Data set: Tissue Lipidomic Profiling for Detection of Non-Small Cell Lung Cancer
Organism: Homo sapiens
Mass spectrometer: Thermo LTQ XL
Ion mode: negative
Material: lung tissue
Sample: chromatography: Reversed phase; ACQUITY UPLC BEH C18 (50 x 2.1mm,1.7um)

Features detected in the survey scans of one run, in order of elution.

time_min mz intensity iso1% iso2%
2.19 116.3264 4.7e5 - -
2.19 174.8277 3.5e5 - -
2.19 176.8247 1.5e5 - -
2.19 116.5772 1.4e5 - -
2.19 144.0187 1.4e5 - -
2.19 309.1734 1.3e5 - -
2.19 834.5488 1.2e5 - -
2.19 135.9695 1.1e5 - -
2.19 341.2690 1.1e5 - -
2.19 485.2924 9.6e4 - -
2.19 464.2966 8.1e4 - -
2.19 232.9306 7.0e4 - -
2.19 121.9980 6.6e4 - -
2.19 209.0655 6.1e4 - -
2.19 620.3739 6.0e4 - -
2.21 803.5066 5.6e5 56 -
2.21 477.3031 2.9e5 - -
2.21 931.6166 2.5e5 - -
2.21 961.6797 2.3e5 75 -
2.21 647.3821 1.9e5 - -
2.21 311.1681 1.7e5 - -
2.21 785.4959 1.6e5 - -
2.21 134.8931 1.6e5 - -
2.21 141.0191 1.2e5 - -
2.21 577.3309 1.1e5 - -
2.21 832.5325 8.8e4 - -
2.21 178.8575 8.4e4 - -
2.21 236.0951 8.1e4 - -
2.21 234.0147 7.4e4 - -
2.21 182.0175 6.8e4 - -
2.21 231.9990 6.4e4 - -
2.21 228.0153 5.2e4 - -
2.21 353.1605 4.9e4 - -
2.23 534.3559 5.2e5 27 -
2.23 533.2901 3.6e5 34 -
2.23 967.5692 3.4e5 56 59
2.23 787.5119 2.9e5 47 -
2.23 953.5963 2.1e5 51 -
2.23 666.0586 1.1e5 - -
2.23 222.0146 1.1e5 - -
2.23 465.0340 1.0e5 - -
2.23 177.0041 8.4e4 - -
2.23 377.0847 6.5e4 - -
2.23 174.8596 6.1e4 - -
2.23 154.0131 6.0e4 - -
2.25 655.4202 3.5e5 52 -
2.25 188.0089 1.6e5 - -
2.25 994.5882 1.6e5 - -
2.25 215.0196 8.5e4 - -
2.25 308.0980 8.5e4 - -
2.25 180.8581 8.2e4 - -
2.25 455.2826 7.2e4 - -
2.25 465.1902 7.0e4 - -
2.25 185.0805 6.0e4 - -
2.25 126.0181 5.2e4 - -
2.27 495.3016 1.2e5 - -
2.27 454.3214 9.6e4 - -
2.27 925.6378 9.6e4 - -
2.27 130.0395 9.3e4 - -
2.27 370.2777 7.9e4 - -
2.27 183.9986 7.2e4 - -
2.27 188.0200 6.5e4 - -
2.29 459.3259 3.3e5 27 -
2.29 165.0179 1.4e5 - -
2.29 512.2427 1.1e5 - -
2.29 535.1800 1.1e5 - -
2.29 463.3097 1.1e5 - -
2.29 123.0183 6.3e4 - -
2.29 457.2252 5.9e4 - -
2.29 529.1809 5.6e4 - -
2.29 170.0449 4.2e4 - -
2.29 158.0808 3.7e4 - -
2.31 455.3176 3.9e5 27 -
2.31 532.1807 6.5e4 - -
2.31 179.8589 5.5e4 - -
2.31 805.5153 4.6e4 - -
2.31 155.0348 4.6e4 - -
2.31 230.0309 3.3e4 - -
2.31 174.0394 3.1e4 - -
2.31 166.0137 2.7e4 - -
2.32 550.2813 1.0e5 - -
2.32 204.9991 4.6e4 - -
2.32 519.4044 4.4e4 - -
2.32 656.4734 3.8e4 - -
2.34 577.3736 5.0e5 33 8
2.34 439.3209 6.5e4 - -
2.34 133.0392 5.2e4 - -
2.34 194.0095 4.8e4 - -
2.34 373.0444 3.7e4 - -
2.34 215.0317 3.6e4 - -
2.34 171.1013 3.5e4 - -
2.34 101.0228 3.0e4 - -
2.36 560.3710 7.6e4 - -
2.36 641.1059 3.5e4 - -
2.36 120.0187 3.4e4 - -
2.36 313.0779 3.4e4 - -
2.36 145.0604 2.8e4 - -
2.36 227.1277 2.7e4 - -
2.38 580.3976 5.9e4 - -
2.38 858.5492 5.7e4 - -
